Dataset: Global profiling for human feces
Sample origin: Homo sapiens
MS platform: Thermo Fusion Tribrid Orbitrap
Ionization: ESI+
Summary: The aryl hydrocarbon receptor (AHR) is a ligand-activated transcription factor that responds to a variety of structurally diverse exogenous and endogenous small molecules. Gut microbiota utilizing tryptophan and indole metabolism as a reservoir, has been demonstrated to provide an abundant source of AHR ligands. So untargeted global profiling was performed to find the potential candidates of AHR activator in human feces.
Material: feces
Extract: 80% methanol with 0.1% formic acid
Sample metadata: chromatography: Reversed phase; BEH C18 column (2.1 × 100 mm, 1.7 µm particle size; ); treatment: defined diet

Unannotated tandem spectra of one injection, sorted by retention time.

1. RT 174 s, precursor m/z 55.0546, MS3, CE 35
MZ, norm. int.
50.079, 999
50.697, 813

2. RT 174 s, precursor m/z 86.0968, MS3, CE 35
MZ, norm. int.
53.139, 966
69.065, 943
81.184, 999

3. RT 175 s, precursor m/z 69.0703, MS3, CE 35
MZ, norm. int.
50.320, 771
51.607, 717
54.580, 678
54.595, 644
54.870, 999
54.992, 790
56.079, 700
56.142, 728
57.034, 858
58.279, 857
58.484, 840
58.683, 654
60.994, 755
61.533, 616
64.723, 684
64.799, 813
67.154, 713

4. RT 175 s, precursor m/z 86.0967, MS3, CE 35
MZ, norm. int.
51.508, 774
51.718, 769
53.539, 863
53.750, 786
54.154, 866
54.643, 790
55.341, 813
55.614, 754
55.620, 999
56.967, 838
72.457, 865
75.004, 914
75.428, 764
76.659, 809
77.581, 788
78.366, 928
81.046, 823
81.693, 945

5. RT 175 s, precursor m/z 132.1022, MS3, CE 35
MZ, norm. int.
61.477, 988
79.654, 999

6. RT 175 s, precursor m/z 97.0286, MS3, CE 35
MZ, norm. int.
54.970, 810
56.254, 795
61.950, 971
74.672, 806
86.513, 999

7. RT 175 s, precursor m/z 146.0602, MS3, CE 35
MZ, norm. int.
91.054, 54
118.066, 47
128.050, 657
146.060, 999

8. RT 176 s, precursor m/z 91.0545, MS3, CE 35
MZ, norm. int.
63.023, 21
65.039, 495
75.023, 38
89.038, 24
91.054, 999

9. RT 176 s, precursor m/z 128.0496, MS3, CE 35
MZ, norm. int.
51.023, 44
75.023, 194
77.039, 735
91.055, 256
95.049, 244
101.039, 415
102.034, 38
105.045, 33
119.049, 290
120.044, 37
128.050, 999

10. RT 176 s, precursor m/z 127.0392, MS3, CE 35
MZ, norm. int.
53.039, 133
55.018, 30
68.168, 22
80.734, 26
109.029, 102
127.039, 999

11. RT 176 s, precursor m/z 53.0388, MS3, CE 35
MZ, norm. int.
51.023, 999
53.039, 795

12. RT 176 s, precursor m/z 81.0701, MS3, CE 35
MZ, norm. int.
53.039, 999
68.996, 193
79.054, 975
81.070, 728

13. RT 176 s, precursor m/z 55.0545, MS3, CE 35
MZ, norm. int.
51.373, 999

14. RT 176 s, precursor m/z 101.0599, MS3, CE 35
MZ, norm. int.
55.055, 999
56.050, 117
59.050, 211

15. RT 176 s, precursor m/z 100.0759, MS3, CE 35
MZ, norm. int.
56.050, 852
77.797, 115
82.066, 146
85.970, 117
100.076, 999

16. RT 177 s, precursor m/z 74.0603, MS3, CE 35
MZ, norm. int.
56.050, 999
57.034, 702
74.060, 314

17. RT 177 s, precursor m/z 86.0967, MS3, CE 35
MZ, norm. int.
70.221, 999

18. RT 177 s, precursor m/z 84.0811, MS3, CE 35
MZ, norm. int.
55.055, 49
56.050, 378
57.875, 21
59.690, 21
62.577, 18
67.055, 24
82.065, 96
84.081, 999

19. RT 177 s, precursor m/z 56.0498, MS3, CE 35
MZ, norm. int.
50.514, 707
50.519, 671
50.599, 616
50.932, 731
51.584, 704
51.804, 745
52.090, 999

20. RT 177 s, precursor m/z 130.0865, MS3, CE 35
MZ, norm. int.
67.664, 999
77.642, 903
109.964, 996
110.533, 906

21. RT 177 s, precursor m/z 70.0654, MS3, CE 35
MZ, norm. int.
50.156, 44
50.404, 38
51.290, 38
54.150, 44
56.741, 35
57.412, 41
57.520, 40
64.666, 36
70.065, 999

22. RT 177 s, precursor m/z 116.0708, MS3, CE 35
MZ, norm. int.
52.791, 999
71.343, 880

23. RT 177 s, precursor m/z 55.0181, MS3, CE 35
MZ, norm. int.
51.359, 706
51.847, 773
52.529, 999
52.569, 718

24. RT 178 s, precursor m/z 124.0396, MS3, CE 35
MZ, norm. int.
54.760, 41
78.034, 268
80.050, 500
96.045, 101
124.040, 999

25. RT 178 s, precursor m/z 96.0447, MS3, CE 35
MZ, norm. int.
57.903, 33
68.050, 117
78.034, 165
96.045, 999

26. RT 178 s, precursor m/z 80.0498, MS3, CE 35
MZ, norm. int.
51.024, 19
51.938, 17
53.039, 164
67.602, 18
80.050, 999

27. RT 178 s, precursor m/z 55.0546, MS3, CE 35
MZ, norm. int.
50.854, 852
51.278, 836
51.742, 999
52.971, 900

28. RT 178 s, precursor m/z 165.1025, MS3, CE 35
MZ, norm. int.
81.045, 33
123.058, 86
123.092, 419
124.063, 48
147.092, 71
165.102, 999

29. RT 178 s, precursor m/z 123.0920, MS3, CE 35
MZ, norm. int.
54.034, 50
58.446, 25
81.045, 356
82.029, 37
82.053, 139
108.070, 25
123.092, 999

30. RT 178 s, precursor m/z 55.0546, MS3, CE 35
MZ, norm. int.
50.389, 977
51.530, 998
51.650, 999
52.334, 858
52.716, 933
